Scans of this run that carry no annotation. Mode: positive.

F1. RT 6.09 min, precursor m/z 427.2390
398.2178(5) 242.2128(100) 142.1238(58)

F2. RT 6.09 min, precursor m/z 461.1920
444.2195(52) 443.2912(58) 361.1614(85) 357.2067(93) 309.6828(84) 297.1618(52) 289.1464(50) 273.1243(50) 263.0903(50) 254.2127(72) 250.0852(82) 247.2408(50) 217.0940(61) 211.1685(100) 178.0963(64) 172.1382(53) 165.0675(99) 154.1266(77) 147.0954(50) 112.1174(68) 112.1086(52) 100.1115(53)

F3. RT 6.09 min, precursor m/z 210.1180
208.1196(10) 196.1098(16) 196.1006(11) 196.0844(9) 195.1056(85) 194.0984(15) 181.0867(29) 180.0819(42) 131.0129(9) 128.0774(13) 128.0700(39) 123.0882(9) 121.0436(9) 120.1059(9) 119.0851(9) 119.0551(13) 107.0843(9) 105.0765(13) 91.0575(33) 85.0640(100) 83.0844(19) 71.0543(9)

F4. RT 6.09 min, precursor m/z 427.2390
346.2106(4) 287.1730(4) 242.2120(100) 160.1399(4) 142.1232(55)

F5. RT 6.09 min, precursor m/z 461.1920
444.2964(63) 443.2860(100) 443.2464(77) 443.2102(56) 433.2745(60) 420.1825(51) 414.3192(55) 403.2725(59) 383.1211(49) 355.1888(58) 351.1190(99) 345.1722(65) 345.0914(51) 320.1534(65) 308.2071(59) 166.0551(59) 156.0817(62) 147.1135(87) 135.0811(77) 112.1098(88) 107.0475(66) 97.0674(58)

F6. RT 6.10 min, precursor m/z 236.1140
234.1319(10) 222.1306(6) 221.1210(100) 220.1151(15) 219.1345(8) 217.0756(6) 181.0927(12) 178.0838(6) 167.0878(12) 165.0741(6) 154.0937(12) 154.0851(10) 152.0642(7) 150.1374(5) 150.0963(8) 149.0692(6) 136.0795(9) 117.0681(6) 110.0979(5) 107.0892(10) 96.0256(11) 95.0879(8)

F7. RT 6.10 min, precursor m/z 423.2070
406.2437(7) 405.2674(12) 405.2310(22) 365.1990(16) 363.2054(7) 361.2339(7) 336.2291(8) 295.2433(15) 281.2309(11) 219.0948(9) 217.0668(9) 203.1781(8) 201.1615(8) 175.1523(8) 160.0401(12) 159.1286(12) 135.0810(8) 123.1198(13) 121.1040(7) 121.0701(8) 112.1128(100) 110.1069(9)

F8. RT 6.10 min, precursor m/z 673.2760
673.2686(100) 655.3514(26) 617.8793(16) 608.8242(12) 578.8304(11) 577.7831(13) 551.3032(13) 503.7206(17) 477.1365(14) 461.1725(10) 433.2988(9) 422.2444(19) 357.1232(12) 277.1631(10) 275.1998(17) 275.1579(12) 215.9915(11) 207.0654(11) 205.0763(10) 166.1003(10) 112.1140(13) 100.0850(16)

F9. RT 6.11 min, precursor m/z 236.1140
234.1291(14) 222.1277(37) 221.1186(100) 220.1123(29) 218.1364(11) 208.0956(15) 207.0924(16) 160.1075(12) 155.0901(12) 154.9868(9) 154.0917(36) 154.0824(17) 151.0870(23) 142.0874(11) 121.0680(9) 121.0513(11) 119.0861(10) 110.0749(9) 108.0807(24) 85.9022(9) 84.0945(9) 77.0401(10)

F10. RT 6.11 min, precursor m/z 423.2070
405.2287(12) 366.1936(7) 365.1930(23) 342.2061(10) 342.1592(7) 335.2209(22) 316.1120(13) 295.2299(19) 255.2062(7) 227.1878(10) 203.1861(7) 201.1633(13) 171.1211(10) 163.1483(8) 135.1203(8) 133.0993(11) 121.0991(12) 119.0858(8) 112.1206(20) 112.1136(100) 109.1016(12) 95.0827(19)

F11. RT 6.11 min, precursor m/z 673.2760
673.2761(100) 656.3557(7) 655.3129(13) 633.3698(12) 625.6526(7) 617.7025(7) 614.3420(8) 603.3636(9) 599.2160(7) 590.8100(7) 590.2118(9) 573.3892(7) 545.2869(6) 529.7744(10) 452.6769(7) 426.1284(11) 417.1662(6) 388.0254(12) 384.2143(12) 276.1372(7) 123.0632(7) 100.1136(6)

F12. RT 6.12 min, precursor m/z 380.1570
352.1804(4) 246.1102(100) 245.1027(45) 218.1236(10) 218.1119(5) 157.0624(7) 149.0816(5) 119.0109(8) 109.0639(5)

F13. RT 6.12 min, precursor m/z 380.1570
352.1843(7) 247.1145(9) 246.1100(100) 245.1048(52) 218.1123(8) 157.0623(7) 119.0160(6) 119.0077(5)

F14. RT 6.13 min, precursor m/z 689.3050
672.3279(59) 667.8779(72) 645.1555(74) 635.7924(100) 623.8428(75) 620.8652(62) 583.1932(96) 548.1990(58) 546.2823(81) 531.7368(68) 528.2188(59) 458.1835(97) 414.1533(56) 397.1989(80) 390.1920(93) 388.1528(56) 363.1023(68) 287.1515(80) 285.1197(58) 245.0900(61) 239.1903(99) 136.0412(64)

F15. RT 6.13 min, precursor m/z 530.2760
512.3501(47) 512.3329(41) 512.3162(46) 455.3547(42) 430.1912(53) 419.2195(71) 381.2436(40) 372.1412(42) 306.1367(40) 296.1294(59) 257.1470(46) 220.1203(58) 208.1805(40) 170.0450(73) 158.0978(42) 154.0876(42) 136.1313(100) 135.0515(54) 133.0863(58) 129.0960(45) 112.1198(53) 89.0642(46)

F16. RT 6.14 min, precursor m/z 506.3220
489.3040(48) 488.3282(51) 484.5801(66) 483.9229(74) 463.3216(48) 463.2981(92) 445.2517(70) 422.1109(62) 419.2542(51) 404.2064(50) 394.0801(52) 376.1126(60) 316.1512(60) 263.0761(49) 246.1227(53) 238.1646(49) 174.0998(56) 166.0940(100) 156.1455(98) 135.0803(47) 124.0606(72) 77.0436(63)

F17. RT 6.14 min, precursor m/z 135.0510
120.0514(7) 119.0495(6) 115.0606(5) 115.0505(8) 107.0889(14) 107.0509(100) 95.0521(10) 91.0552(48) 77.0410(72) 65.0383(4)

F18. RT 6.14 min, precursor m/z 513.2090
478.2551(32) 470.2461(54) 469.2565(55) 436.2207(41) 415.2228(46) 404.2274(32) 375.2115(69) 375.1852(76) 373.1821(44) 369.2012(64) 319.2496(40) 285.1923(38) 285.1181(32) 273.1244(34) 271.1543(41) 244.1095(48) 236.0849(100) 175.0871(65) 140.0736(37) 139.0832(42) 133.0840(32) 112.1119(52)

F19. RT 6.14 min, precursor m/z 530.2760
512.3231(62) 495.2200(51) 486.2312(63) 470.2240(67) 449.1096(53) 443.2451(66) 428.1091(52) 422.6913(60) 411.2245(61) 372.1902(100) 367.1185(53) 313.1559(51) 307.2042(57) 291.1136(56) 266.1361(95) 263.1090(49) 257.0509(62) 229.0789(49) 196.1263(60) 142.0966(55) 109.1038(52) 100.0148(61)

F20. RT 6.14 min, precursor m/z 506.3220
483.9352(59) 461.2255(52) 457.1610(53) 448.2695(48) 445.2968(49) 425.2004(96) 413.2608(48) 370.1729(55) 366.1453(48) 328.2303(64) 323.1824(56) 317.2613(48) 291.1238(77) 285.0992(55) 278.0120(51) 275.1345(100) 266.2075(69) 255.1266(73) 246.1470(59) 215.0740(48) 210.1072(57) 170.1031(68)

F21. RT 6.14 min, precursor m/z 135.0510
120.0562(7) 119.0785(5) 115.0558(8) 108.0510(6) 107.0501(100) 105.0764(24) 105.0694(6) 91.0530(27) 79.0567(22) 77.0440(13) 77.0392(23) 77.0340(12)

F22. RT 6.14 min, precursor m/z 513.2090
496.1917(51) 473.3648(99) 470.2729(54) 460.2394(100) 452.2278(52) 442.2616(49) 431.2783(50) 428.2790(49) 425.3522(61) 425.2299(52) 416.1780(56) 413.2112(53) 373.1335(60) 367.1624(49) 327.1544(57) 299.1255(60) 293.1492(66) 258.1488(51) 236.1774(58) 223.1612(57) 117.0628(65) 89.0612(61)

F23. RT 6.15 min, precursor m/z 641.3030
641.2974(5) 460.2505(21) 443.2314(4) 355.2020(10) 329.2368(6) 329.2188(5) 252.1152(5) 252.1045(10) 251.1037(100) 210.1501(43) 182.1541(12) 146.0616(31) 120.0818(36)

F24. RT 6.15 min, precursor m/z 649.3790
473.3723(7) 456.3592(24) 455.3526(100) 438.3469(6) 437.3423(28)

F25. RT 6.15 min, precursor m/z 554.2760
554.2684(10) 540.2830(6) 484.2370(8) 469.2209(20) 452.2130(33) 451.2120(100) 433.1977(19) 379.1638(6) 353.1733(7) 341.1534(7) 275.2174(6) 259.1385(12) 259.1283(7) 243.1020(7) 221.1210(8) 187.0727(6) 167.0737(10) 165.0974(13) 165.0876(8) 113.0613(11) 112.1157(6) 109.0659(11)

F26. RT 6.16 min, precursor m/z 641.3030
460.2453(16) 329.2362(5) 329.2206(7) 252.1088(9) 251.1032(100) 210.1596(7) 210.1490(29) 182.1538(12) 146.0593(20) 120.0814(30)

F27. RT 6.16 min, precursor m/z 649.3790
473.3647(7) 456.3563(26) 455.3529(100) 438.3565(7) 437.3424(25) 284.2035(4)

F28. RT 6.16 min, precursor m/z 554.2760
554.2746(10) 484.2464(6) 483.2359(21) 469.2309(15) 465.2310(15) 452.2135(27) 451.2103(100) 433.2153(9) 433.1997(24) 379.1586(7) 361.1470(7) 353.1740(23) 341.1365(6) 315.1590(16) 299.1240(12) 281.1184(8) 259.1340(26) 221.1196(6) 167.0713(23) 165.0903(20) 153.0550(13) 109.0647(17)

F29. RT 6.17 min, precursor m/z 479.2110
471.8089(10) 462.2545(14) 461.2717(24) 436.2564(16) 435.2475(100) 419.2316(15) 417.2446(12) 392.1423(14) 391.2511(11) 360.2374(14) 351.2297(12) 351.1810(12) 322.1706(12) 321.1732(25) 304.1967(11) 295.1537(26) 288.1624(12) 284.2168(11) 275.1846(10) 219.1043(11) 112.1163(36) 112.1106(18)

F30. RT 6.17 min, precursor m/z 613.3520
613.3594(100) 596.3446(14) 595.3644(28) 595.3111(18) 533.2296(17) 515.2413(17) 504.2906(21) 486.4033(16) 456.3632(16) 455.3558(15) 438.3556(34) 437.3457(49) 419.3496(31) 368.1883(19) 339.1213(14) 325.2627(20) 316.1602(15) 296.2347(39) 191.1910(20) 181.1333(15) 155.0905(16) 107.0992(16)

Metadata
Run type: blank
Project: CoverCrop RootExudates LCMS/MS DDA
